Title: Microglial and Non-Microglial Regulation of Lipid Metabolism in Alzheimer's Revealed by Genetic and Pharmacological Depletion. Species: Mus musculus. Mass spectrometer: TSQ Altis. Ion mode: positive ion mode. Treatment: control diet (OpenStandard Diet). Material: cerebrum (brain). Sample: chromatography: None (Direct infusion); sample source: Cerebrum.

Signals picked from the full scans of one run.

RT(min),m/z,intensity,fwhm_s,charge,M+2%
0.92,902.1,2.3e5,6,1,-
0.92,892.1,2.0e5,12,-,-
0.92,961.9,1.9e5,6,-,-
0.92,919.0,1.5e5,5,-,-
0.94,625.3,2.3e5,10,-,-
0.94,984.2,2.1e5,17,-,-
0.94,650.6,1.5e5,10,-,-
0.94,626.7,1.5e5,32,-,-
0.94,617.8,1.2e5,9,-,-
0.95,912.5,2.7e5,7,-,-
0.95,686.4,2.1e5,6,-,-
0.95,927.0,2.0e5,20,-,-
0.95,937.9,1.9e5,29,-,-
0.95,635.5,1.8e5,53,-,-
0.95,671.7,1.5e5,10,-,-
0.96,750.3,6.8e5,18,-,-
0.96,946.8,2.6e5,62,-,-
0.96,889.2,2.2e5,16,-,-
0.96,916.9,2.1e5,9,-,-
0.96,958.5,2.0e5,4,-,-
0.96,999.0,1.9e5,10,-,-
0.98,749.0,7.0e5,6,-,-
0.98,883.6,2.6e5,75,-,-
0.98,886.8,2.5e5,18,-,-
0.98,890.4,2.2e5,4,-,-
0.98,922.1,2.1e5,13,-,-
0.98,655.2,2.0e5,8,-,-
0.98,997.4,1.8e5,5,-,-
0.98,933.6,1.5e5,6,-,-
0.98,668.8,1.5e5,11,-,-
0.98,628.4,1.4e5,19,-,-
0.99,983.7,2.8e5,39,-,-
0.99,907.1,2.2e5,10,-,-
0.99,643.9,1.1e5,14,-,-
1.00,903.6,2.5e5,34,-,-
1.00,925.7,2.1e5,26,-,-
1.02,974.9,2.2e5,14,-,-
1.02,917.4,2.1e5,14,-,-
1.03,975.4,2.3e5,36,-,-
1.03,966.8,2.1e5,5,-,-
